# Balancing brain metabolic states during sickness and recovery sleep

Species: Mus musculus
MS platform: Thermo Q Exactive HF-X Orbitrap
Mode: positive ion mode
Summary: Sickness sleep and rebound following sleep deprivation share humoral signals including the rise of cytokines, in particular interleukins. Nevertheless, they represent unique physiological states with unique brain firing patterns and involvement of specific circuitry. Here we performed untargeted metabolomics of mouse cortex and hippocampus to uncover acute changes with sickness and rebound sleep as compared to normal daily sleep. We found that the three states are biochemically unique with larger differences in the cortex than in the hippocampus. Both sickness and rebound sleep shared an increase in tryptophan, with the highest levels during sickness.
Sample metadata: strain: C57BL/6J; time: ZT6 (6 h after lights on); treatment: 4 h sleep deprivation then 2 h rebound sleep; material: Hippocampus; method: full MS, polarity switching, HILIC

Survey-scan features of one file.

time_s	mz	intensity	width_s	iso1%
21	128.1069	7.7e6	19	-
28	88.0756	8.5e6	11	-
30	114.0913	8.7e6	8	-
30	124.0869	8.1e6	6	-
38	88.0757	8.3e6	6	-
40	212.0949	3.7e7	25	-
40	114.0913	9.5e6	14	-
40	128.1069	8.4e6	11	-
40	88.0756	8.3e6	6	-
40	104.0705	7.2e6	25	-
48	114.0913	8.7e6	6	-
50	114.0914	8.9e6	5	-
50	88.0757	7.8e6	7	-
53	124.0870	8.1e6	8	-
59	88.0756	9.1e6	8	-
59	104.0705	7.1e6	6	-
67	124.0868	9.8e6	10	-
70	114.0912	9.4e6	19	-
72	212.0949	4.2e7	34	-
75	836.5424	1.4e7	8	50
79	212.0949	3.6e7	6	-
79	272.2216	9.0e6	7	14
82	748.5263	9.0e6	7	42
82	768.5526	8.4e6	7	40
82	792.5525	7.7e6	7	53
82	764.5212	7.3e6	7	45
83	714.4676	3.1e8	8	46
83	473.1912	4.8e7	8	24
83	307.1283	1.6e7	8	17
83	159.0763	1.2e7	7	7
83	529.2537	9.3e6	8	33
83	79.3837	9.0e6	8	-
83	730.4624	8.8e6	8	46
83	637.3043	6.8e6	7	37
87	451.3176	5.1e7	17	25
87	806.5681	3.0e7	13	49
87	810.5998	2.0e7	13	51
87	808.5845	1.5e7	13	50
87	199.0364	8.0e6	19	-
87	284.3017	7.9e6	17	-
87	325.1389	6.3e6	17	-
88	760.5838	1.2e8	14	45
88	782.5681	4.6e7	14	50
88	788.6153	1.4e7	13	49
88	284.2843	1.1e7	9	-
88	786.5996	1.0e7	14	51
88	355.2837	7.9e6	14	-
88	454.2905	7.2e6	20	22
89	71.0723	2.0e7	13	-
89	734.5686	1.3e7	16	41
89	758.5682	9.5e6	12	44
90	284.2943	2.0e9	20	20
90	341.3045	5.7e7	7	18
90	359.3149	4.8e7	19	21
90	376.3415	4.5e7	11	20
90	107.0854	1.1e7	14	8
90	732.5526	1.0e7	14	60
90	267.2678	1.0e7	12	17
90	313.2732	6.2e6	11	31
90	642.6019	6.1e6	11	42
91	567.5814	1.8e8	17	38
91	298.2736	4.5e7	14	17
91	71.0727	2.0e7	20	-
91	149.0233	9.4e6	130	-
91	301.3208	8.7e6	21	18
92	415.2108	4.1e8	17	26
92	432.2374	2.1e8	16	25
92	119.0854	8.2e7	16	8
92	281.1381	2.3e7	17	21
92	91.0541	1.1e7	16	-
92	283.2825	7.0e6	19	-
93	135.0803	2.2e7	8	11
94	325.3208	4.2e7	23	21
94	539.5503	2.8e7	14	36
96	256.2631	1.6e8	18	17
96	282.2790	3.9e7	18	-
96	284.3037	1.3e7	20	23
96	192.1147	1.0e7	10	13
96	285.2935	7.3e6	14	-
97	228.1955	1.6e7	10	15
98	526.2920	1.2e7	12	34
99	502.2919	6.2e6	11	27
102	302.1957	1.6e7	7	13
102	426.3571	9.8e6	10	21
103	174.1487	8.1e7	11	9
103	359.2171	7.1e6	7	21
104	524.3704	3.1e7	9	29
104	544.3390	7.5e6	9	35
106	522.3547	5.2e7	9	28
106	400.3415	1.0e7	10	24
107	496.3390	1.7e8	7	26
108	216.1956	5.3e7	4	13
108	124.0868	1.9e7	7	6
108	372.3101	1.2e7	6	21
108	172.1330	8.5e6	11	-
109	192.1593	6.6e8	4	10
109	128.1068	2.8e7	4	6
109	195.1225	1.2e7	3	-
109	247.1662	1.1e7	3	-
109	239.1387	9.1e6	4	10
109	156.1382	6.1e6	15	-
110	125.0708	2.2e7	4	5
110	114.0912	9.1e6	32	-
110	118.0861	6.9e6	4	10
111	181.0259	3.4e7	10	-
111	104.0705	2.6e7	4	-
112	171.1127	2.9e7	8	8
112	190.1073	2.5e7	7	7
115	212.0949	1.8e8	18	7
115	194.0844	1.8e7	17	9
115	118.0861	1.2e7	6	-
121	123.0551	4.6e7	3	8
121	118.0861	9.8e6	13	-
121	114.0913	8.9e6	27	-
123	256.2630	1.6e7	8	-
128	123.0551	7.0e7	12	-
132	144.9821	6.7e6	16	3
136	123.0552	1.1e8	10	-
137	181.0259	2.9e7	36	-
137	198.0525	1.4e7	20	5
139	123.0552	8.5e7	7	-
146	123.0551	1.1e8	11	-
146	246.2061	7.9e6	17	-
151	246.2061	8.8e6	10	-
154	192.1593	1.7e7	15	-
155	123.0552	1.1e8	11	-
155	88.0756	9.2e6	31	-
157	124.0868	1.7e7	8	-
165	124.0868	4.0e7	8	-
167	128.1069	1.8e7	16	-
167	83.0603	1.2e7	11	6
167	114.0913	1.0e7	35	-
168	85.0760	1.4e7	11	-
169	99.0552	7.2e6	13	3
171	98.0712	1.5e7	16	-
173	246.2061	1.6e7	19	13
173	112.0868	1.0e7	16	-
173	97.0760	6.8e6	6	-
174	124.0868	7.3e7	9	6
174	85.0759	2.5e7	4	3
174	88.0756	1.0e7	21	-
175	202.1799	6.3e8	4	-
175	128.1069	2.0e7	6	7
175	239.1387	1.6e7	7	12
175	248.2217	1.2e7	8	11
176	496.3389	6.8e7	6	24
176	522.3546	1.3e7	6	30
176	524.3704	8.0e6	6	25
177	123.0551	1.9e9	4	0
177	203.1832	4.0e8	4	4
177	124.0585	1.3e8	4	2
177	266.1511	6.4e7	4	12
177	102.0912	6.1e7	3	5
177	125.0708	2.9e7	4	-
177	202.1743	2.3e7	4	-
177	202.1574	1.8e7	4	9
177	202.1843	1.6e7	6	9
177	202.1855	1.6e7	4	9
177	247.1662	1.2e7	4	16
177	323.1694	9.5e6	4	-
177	84.0807	8.5e6	6	-
177	202.1870	8.2e6	4	18
177	202.1726	7.5e6	4	-
178	153.0657	1.4e7	4	-
181	118.0861	9.2e6	9	4
183	114.0912	8.6e6	6	-
183	104.0704	8.5e6	7	-
184	212.0948	5.6e7	8	-
184	220.1177	3.9e7	7	-
186	123.0552	2.8e7	6	-
186	114.0912	9.0e6	8	-
192	220.1177	4.9e7	16	10
192	124.0869	1.0e7	8	-
193	104.0705	8.3e6	15	-
193	128.1069	8.1e6	26	-
193	88.0756	7.9e6	10	-
200	88.0756	7.7e6	7	-
205	114.0913	8.3e6	13	-
209	88.0756	7.5e6	10	-
221	128.1069	7.8e6	11	-
231	124.0869	1.1e7	36	-
231	104.0705	9.2e6	17	-
231	88.0756	7.9e6	16	-
237	88.0756	7.6e6	6	-
237	104.0705	6.7e6	5	-
240	88.0756	7.8e6	5	-
241	114.0913	9.0e6	26	-
241	104.0704	6.3e6	10	-
243	212.0949	5.5e7	81	-
243	149.0232	6.6e6	51	-
244	268.1036	2.0e8	18	11
246	136.0617	4.1e7	18	6
246	88.0755	7.2e6	6	-
247	114.0661	1.1e7	8	-
248	88.0755	7.5e6	6	-
249	114.0912	7.6e6	8	-
250	128.1068	9.1e6	37	-
250	88.0756	8.3e6	7	-
252	114.0661	2.9e7	5	-
252	124.0868	1.0e7	6	-
